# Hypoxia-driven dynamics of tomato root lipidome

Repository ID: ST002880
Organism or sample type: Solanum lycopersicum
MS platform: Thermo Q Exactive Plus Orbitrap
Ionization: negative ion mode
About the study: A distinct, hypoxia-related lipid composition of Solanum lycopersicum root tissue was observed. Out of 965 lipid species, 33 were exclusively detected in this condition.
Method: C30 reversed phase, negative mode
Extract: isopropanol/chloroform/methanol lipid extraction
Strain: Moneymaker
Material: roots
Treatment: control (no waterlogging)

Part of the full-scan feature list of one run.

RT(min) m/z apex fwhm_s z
17.65 117.9349 8.5e5 6 -
17.66 132.9221 3.9e6 9 -
17.66 100.9321 2.4e6 29 -
17.66 212.9102 2.2e6 52 -
17.66 651.5359 7.9e5 9 1
17.71 226.9780 8.7e5 48 -
17.71 113.9875 5.6e5 13 -
17.72 258.9006 1.5e6 25 -
17.72 200.8581 5.7e5 24 -
17.79 134.8934 8.0e5 12 -
17.87 132.9221 3.2e6 9 -
17.88 117.9349 7.4e5 14 -
17.90 132.9221 3.2e6 9 -
17.96 116.9196 9.1e5 3 -
18.01 770.5704 3.0e6 10 1
18.12 116.9195 1.2e6 15 -
18.12 117.9349 9.1e5 6 -
18.20 132.9221 3.7e6 21 -
18.27 117.9349 8.3e5 12 -
18.28 100.9321 2.4e6 44 -
18.31 116.9196 1.0e6 4 -
18.33 766.5815 6.1e5 10 1
18.35 698.5941 6.4e5 11 1
18.43 132.9221 3.6e6 17 -
18.44 113.9875 5.6e5 26 -
18.46 117.9349 8.0e5 16 -
18.50 842.5915 1.5e6 14 1
18.70 113.9875 5.6e5 11 -
18.72 116.9196 9.5e5 4 -
18.76 132.9221 3.6e6 10 -
18.76 117.9349 8.4e5 10 -
18.88 797.5896 7.0e5 11 1
18.89 116.9196 9.0e5 4 -
18.91 796.5862 1.4e6 11 -
18.97 117.9349 9.5e5 24 -
18.99 116.9271 6.7e6 132 -
18.99 132.9221 4.0e6 12 -
18.99 116.9195 1.4e6 45 -
18.99 117.9273 8.0e5 131 1
19.02 144.9222 1.0e7 97 -
19.02 145.9224 1.2e6 94 -
19.04 100.9321 2.6e6 61 -
19.15 784.5863 1.3e6 10 1
19.22 156.9799 6.8e5 22 -
19.25 750.5866 1.6e6 8 1
19.25 796.5766 1.0e6 9 1
19.26 682.5991 1.8e6 9 1
19.30 888.6781 8.3e5 16 -
19.39 156.9799 7.5e5 23 -
19.41 117.9349 8.9e5 27 -
19.42 158.9744 1.5e7 235 1
19.42 159.9745 1.7e6 133 -
19.61 856.6071 6.5e5 13 1
19.68 112.9841 2.8e7 330 -
19.73 886.6543 1.3e6 11 1
19.78 116.9196 6.2e5 4 -
19.90 116.9196 1.1e6 2 -
19.90 117.9351 7.9e5 5 -
19.93 258.9006 5.7e5 24 -
19.94 132.9221 3.8e6 12 -
19.95 100.9321 2.6e6 26 -
19.95 212.9102 1.8e6 27 -
19.95 116.9195 1.3e6 20 -
19.95 145.9224 1.0e6 27 -
19.96 117.9349 9.2e5 8 -
19.96 113.9248 5.8e5 17 -
20.05 810.6014 9.4e5 9 1
20.11 132.9221 3.6e6 5 -
20.15 132.9221 3.7e6 6 -
20.17 870.6675 6.2e5 9 1
20.17 113.9875 6.0e5 33 -
20.33 798.6017 3.8e6 11 1
20.40 113.9875 5.8e5 35 -
20.44 696.6148 1.2e6 8 1
20.44 810.5922 6.1e5 8 1
20.45 764.6022 9.7e5 8 1
20.48 144.9222 9.3e6 26 1
20.48 100.9321 2.4e6 9 -
20.48 212.9103 2.0e6 21 -
20.48 258.9007 6.9e5 18 -
20.50 115.9193 1.1e7 27 1
20.50 116.9271 6.6e6 28 -
20.50 132.9221 3.8e6 12 -
20.50 116.9195 1.3e6 26 -
20.50 145.9224 1.1e6 25 1
20.50 117.9349 9.0e5 12 -
20.56 132.9222 3.8e6 20 -
20.56 117.9349 8.6e5 6 -
20.58 158.9744 1.2e7 51 -
20.63 100.9321 2.2e6 12 -
20.66 117.9349 6.4e5 6 -
20.72 726.6256 9.9e5 10 -
20.72 870.6230 8.6e5 13 1
20.81 116.9196 6.5e5 3 -
21.00 132.9221 1.9e6 6 -
21.04 116.9196 6.2e5 2 -
21.12 113.9875 5.9e5 12 -
21.16 824.6174 1.5e6 9 1
21.16 113.9875 5.9e5 3 -
21.20 158.9743 1.1e7 6 -
21.23 145.9224 8.3e5 19 -
21.24 116.9195 1.0e6 17 -
21.24 226.9780 8.2e5 21 1
21.24 117.9349 7.2e5 20 -
21.42 812.6175 2.7e6 9 1
21.54 117.9349 7.6e5 7 -
21.56 100.9321 2.4e6 24 -
21.56 145.9224 9.4e5 24 -
21.58 132.9222 3.4e6 11 -
21.58 778.6179 2.0e6 7 1
21.58 824.6079 1.1e6 7 1
21.61 710.6304 4.2e6 8 1
21.61 156.9799 6.4e5 16 1
21.62 158.9744 1.3e7 26 -
21.62 115.9193 1.0e7 25 1
21.62 144.9222 8.1e6 25 -
21.62 116.9271 6.0e6 25 -
21.62 132.9221 3.5e6 8 -
21.62 116.9195 1.2e6 16 1
21.62 117.9349 8.1e5 8 -
21.62 113.9875 6.1e5 6 -
21.72 116.9196 8.1e5 3 -
21.76 132.9221 3.4e6 7 -
21.76 212.9102 1.8e6 24 -
21.76 226.9780 1.1e6 22 1
21.76 117.9349 7.5e5 9 -
21.85 113.9875 5.6e5 9 -
21.91 914.6856 1.0e6 11 1
22.09 117.9349 6.0e5 5 -
22.10 113.9875 6.2e5 12 -
22.15 113.9875 5.8e5 10 -
22.19 212.9103 1.9e6 16 -
22.20 158.9744 1.2e7 18 -
22.20 115.9193 1.0e7 17 -
22.20 144.9222 8.0e6 16 1
22.20 116.9271 6.0e6 17 -
22.20 132.9222 3.6e6 13 -
22.20 100.9321 2.1e6 6 -
22.20 116.9195 1.1e6 16 -
22.20 117.9349 8.8e5 9 -
22.20 117.9273 7.0e5 17 -
22.22 145.9224 8.8e5 17 1
22.38 857.6511 2.5e6 8 1
22.47 827.6365 2.1e6 10 -
22.50 826.6331 4.2e6 10 -
22.50 831.6357 7.8e5 9 -
22.50 828.6399 6.3e5 10 1
22.63 132.9222 2.8e6 6 -
22.68 113.9875 5.6e5 33 -
22.69 117.9349 7.9e5 4 -
22.69 117.9272 7.1e5 9 1
22.71 724.6462 1.1e6 9 1
22.71 156.9799 5.8e5 11 -
22.74 117.9349 8.9e5 2 -
22.83 258.9007 6.5e5 23 -
22.86 158.9744 1.2e7 27 1
22.86 115.9193 1.1e7 25 1
22.86 144.9222 9.8e6 24 1
22.86 116.9271 7.0e6 25 -
22.86 100.9321 2.6e6 24 -
22.86 212.9102 2.3e6 26 -
22.86 159.9745 1.4e6 27 -
22.86 116.9195 1.3e6 22 1
22.86 145.9224 1.1e6 23 1
22.86 117.9349 9.3e5 13 -
22.86 156.9799 6.4e5 17 -
22.87 132.9222 4.0e6 17 -
22.95 132.9221 3.0e6 5 1
22.97 116.9196 9.0e5 4 -
22.97 117.9350 6.1e5 3 -
22.98 226.9780 1.4e6 26 1
23.04 871.6668 7.7e5 9 1
23.14 857.6511 1.2e6 8 1
23.29 132.9222 2.3e6 5 -
23.32 117.9349 6.5e5 3 -
23.33 145.9224 6.7e5 7 -
23.37 115.9193 8.6e6 29 1
23.37 159.9745 1.2e6 30 1
23.38 144.9222 7.0e6 14 -
23.38 132.9221 3.1e6 6 -
23.38 145.9224 8.5e5 7 1
23.38 117.9349 7.5e5 6 -
23.38 258.9006 6.3e5 11 -
23.38 113.9875 6.2e5 30 -
23.38 156.9799 5.7e5 30 1
23.40 116.9195 9.8e5 12 1
23.41 212.9102 2.0e6 13 -
23.41 100.9321 1.8e6 15 -
23.42 116.9271 5.5e6 29 -
23.42 226.9780 8.3e5 14 -
23.44 116.9196 7.3e5 3 1
23.51 840.6486 1.3e6 9 1
23.64 158.9744 1.0e7 30 -
23.64 132.9221 2.8e6 18 -
23.64 117.9349 6.6e5 7 -
23.69 117.9349 5.7e5 4 -
23.70 226.9780 1.2e6 9 -
23.80 859.6668 1.9e6 7 1
23.94 226.9780 1.8e6 21 -
23.97 117.9349 6.2e5 6 -
24.04 113.9875 6.4e5 21 -
24.05 100.9321 1.8e6 12 -
24.12 117.9349 8.2e5 9 -
24.13 117.9273 6.6e5 24 1
24.16 158.9744 1.1e7 26 1
24.16 115.9193 9.6e6 24 -
24.16 144.9222 7.7e6 24 1
24.16 116.9271 6.0e6 24 -
24.16 132.9222 3.3e6 23 1
24.16 212.9103 2.7e6 24 -
24.16 100.9321 2.3e6 13 -
24.16 159.9745 1.3e6 26 1
24.16 116.9195 1.1e6 22 1
24.16 145.9224 9.1e5 24 -
24.16 117.9349 8.7e5 5 -
24.16 258.9007 6.7e5 24 -
24.16 156.9799 5.7e5 27 -
24.25 113.9875 6.7e5 8 -
24.26 116.9196 7.2e5 3 -
24.33 885.6826 6.2e5 7 1
24.34 873.6825 5.7e5 7 1
24.36 855.6678 7.1e5 8 1
24.38 854.6644 1.3e6 9 -
24.45 132.9221 2.0e6 4 -
24.54 132.9221 2.5e6 8 -
24.59 113.9875 6.5e5 18 -
24.60 226.9780 1.9e6 31 -
24.62 258.9006 7.6e5 33 -
24.63 134.8934 7.2e5 13 -
24.76 117.9349 7.6e5 10 -
24.77 115.9193 8.3e6 36 -
24.77 144.9222 6.5e6 34 1
24.77 132.9222 2.9e6 20 -
24.77 100.9321 1.8e6 36 -
24.77 116.9195 9.5e5 27 1
24.77 113.9875 6.8e5 6 -
24.77 117.9272 6.5e5 36 -
24.80 117.9349 7.5e5 10 -
24.95 212.9102 2.7e6 31 -
24.95 145.9224 7.4e5 35 -
24.98 132.9221 2.5e6 4 -
24.98 116.9195 8.0e5 9 -
24.98 117.9349 6.9e5 6 -
25.12 134.8934 8.2e5 25 -
25.27 113.9875 6.9e5 14 -
25.31 116.9196 6.1e5 4 -
25.32 641.5879 1.6e6 6 1
25.34 113.9875 7.2e5 13 -
25.38 132.9221 2.3e6 30 -
25.38 100.9321 1.4e6 60 -
25.38 117.9349 5.9e5 10 -
25.46 212.9102 2.6e6 26 -
25.46 134.8935 6.3e5 8 -
25.51 226.9780 2.3e6 25 1
25.51 248.9602 8.7e5 8 1
25.51 258.9006 7.2e5 26 -
25.56 113.9875 6.0e5 4 -
25.70 134.8934 1.6e6 11 -
25.73 258.9007 7.7e5 48 -
25.78 113.9875 6.2e5 19 -
25.99 248.9602 1.6e6 11 1
26.05 113.9875 6.5e5 8 -
26.10 134.8934 1.4e6 25 -
26.12 132.9222 2.2e6 67 -
26.12 100.9321 1.4e6 77 -
26.12 116.9195 6.9e5 37 -
26.12 117.9349 6.2e5 14 -
26.22 113.9875 6.9e5 17 -
26.41 113.9875 6.2e5 9 -
26.54 222.8777 6.5e5 12 -
26.57 248.9602 2.8e6 12 1
26.57 271.0160 1.1e6 18 1
26.57 197.9624 8.5e5 11 -
26.59 113.9875 5.8e5 8 -
26.63 941.7448 7.6e5 7 1
26.70 113.9875 6.4e5 11 -
26.79 197.9624 1.0e6 8 1
26.79 280.8982 5.7e5 8 1
26.90 113.9875 6.5e5 105 -
26.92 132.9222 2.0e6 32 -
26.92 134.8934 1.1e6 38 -
27.38 969.7762 9.0e5 6 1
27.69 212.9103 4.3e6 183 -
27.69 132.9222 2.2e6 68 -
27.69 100.9321 1.3e6 23 -
27.69 280.8983 9.5e5 11 -
28.04 134.8936 6.4e5 8 -
28.20 100.9321 1.3e6 43 -
28.20 294.9502 1.3e6 76 1
28.22 222.8777 7.2e5 90 -
28.25 180.9721 7.3e5 10 1
28.28 117.9349 5.6e5 182 -
28.38 134.8936 6.7e5 8 -
28.44 132.9222 1.7e6 80 -
28.60 248.9602 8.7e6 139 1
28.60 271.0160 2.5e6 654 -
28.68 197.9624 2.6e6 114 1
28.68 241.8562 5.6e5 116 -
28.84 100.9321 8.3e5 13 -
29.03 100.9321 7.5e5 26 -
29.18 226.9780 5.4e6 674 -
29.54 100.9321 6.1e5 36 -
29.59 113.9875 5.9e5 31 -
29.64 134.8934 7.7e5 39 -
29.94 113.9875 5.9e5 19 -
30.18 290.8656 6.4e5 598 -
30.21 113.9875 5.9e5 6 -
30.28 113.9875 6.9e5 21 -
30.28 134.8934 6.6e5 15 -
30.47 212.8490 9.7e5 186 -
30.47 209.8492 6.9e5 165 -
30.52 195.8101 1.4e6 92 -
30.54 197.8072 1.7e6 83 -
30.61 199.8043 8.4e5 81 -
30.66 210.8483 6.3e5 174 -
30.68 206.8502 5.9e5 180 -
30.75 100.9321 5.6e5 49 -
31.06 100.9321 5.8e5 7 -
31.19 100.9321 5.7e5 9 -
31.36 113.9875 7.7e5 49 -
31.54 113.9875 7.1e5 13 -
31.56 100.9321 6.4e5 17 -
31.71 100.9321 5.8e5 13 -
31.77 113.9875 6.9e5 9 -
31.88 100.9321 5.8e5 5 -
32.02 100.9321 6.4e5 43 -
32.19 113.9875 7.5e5 51 -
32.68 113.9875 6.9e5 4 -
32.80 113.9875 7.3e5 10 -
32.89 100.9321 5.8e5 21 -
32.98 113.9875 7.5e5 9 -
33.18 113.9875 7.1e5 11 -
33.35 113.9875 7.3e5 5 -
33.45 100.9322 5.9e5 30 -
33.54 113.9875 8.1e5 20 -
34.12 113.9875 7.6e5 8 -
34.32 113.9875 7.6e5 11 -
34.45 113.9875 7.6e5 5 -
34.52 113.9875 8.0e5 4 -
34.61 100.9321 5.7e5 12 -
34.71 113.9875 7.8e5 29 -
34.87 100.9321 5.9e5 12 -
35.11 100.9322 5.7e5 11 -
35.13 113.9875 7.9e5 7 -
35.18 113.9875 7.4e5 7 -
35.88 113.9875 7.2e5 12 -
36.11 100.9321 6.0e5 17 -
36.29 113.9875 7.4e5 6 -
36.36 100.9321 5.6e5 4 -
36.44 113.9875 7.4e5 3 -
36.95 113.9875 8.0e5 12 -
36.95 100.9321 5.8e5 8 -
37.08 113.9875 7.5e5 9 -
37.16 100.9321 6.2e5 23 -
37.23 113.9875 7.6e5 8 -
37.29 113.9875 7.6e5 4 -
37.38 113.9875 7.7e5 10 -
37.54 100.9321 5.7e5 21 -
37.79 113.9875 7.4e5 21 -
38.05 113.9875 7.2e5 8 -
38.25 112.9842 3.5e7 843 1
38.28 113.9875 7.4e5 3 -
38.34 113.9875 7.7e5 8 -
38.34 231.9313 6.3e5 35 -
38.39 222.8777 9.8e5 27 -
38.39 236.9298 8.5e5 9 1
38.39 220.8769 6.7e5 29 -
38.39 234.9291 6.0e5 8 -
38.39 216.8790 5.7e5 29 -
38.39 233.9302 5.6e5 9 -
38.41 180.9721 2.3e6 6 1
38.41 117.9272 1.4e6 6 1
38.41 117.9349 8.7e5 81 -
38.41 316.9478 7.3e5 5 -
38.47 116.9271 1.3e7 20 -
38.47 117.9349 1.1e6 19 -
38.49 160.9173 1.1e6 17 -
38.49 219.8781 6.3e5 26 -
38.49 114.9327 6.2e5 29 -
38.52 158.9744 7.6e6 29 1
38.52 132.9222 5.3e6 50 -
38.52 100.9321 3.5e6 23 -
38.52 200.8581 1.4e6 26 -
38.52 159.9745 8.8e5 28 1
38.52 142.9278 6.9e5 16 -
38.52 259.9006 6.5e5 24 -
38.52 274.8957 6.3e5 11 -
38.55 258.9006 3.1e6 20 -
38.58 117.9273 1.2e6 6 -
38.63 149.9357 8.7e5 23 -
38.64 113.9248 7.3e5 23 -
38.67 142.9278 6.4e5 4 -
38.70 116.9196 1.3e6 3 1
38.74 117.9349 6.5e5 11 -
38.83 113.9249 6.1e5 10 -
39.10 149.9357 8.3e5 32 -
39.10 113.9249 6.3e5 13 -
39.10 142.9278 6.2e5 21 1
39.33 142.9278 6.2e5 7 -
39.35 132.9222 3.9e6 23 -
39.35 100.9321 2.5e6 7 -
39.36 113.9249 5.9e5 14 -
39.38 100.9321 2.2e6 13 -
39.45 142.9278 5.7e5 5 -
39.45 113.9248 5.6e5 10 -
39.46 134.8934 5.8e5 13 -
39.60 116.9196 1.0e6 2 -
39.65 149.9357 7.9e5 46 -
39.66 132.9222 3.5e6 14 -
39.66 100.9321 2.0e6 13 -
39.89 132.9222 3.6e6 20 -
39.89 142.9278 5.8e5 18 -
40.34 132.9222 3.2e6 24 -
40.61 100.9321 1.9e6 14 -
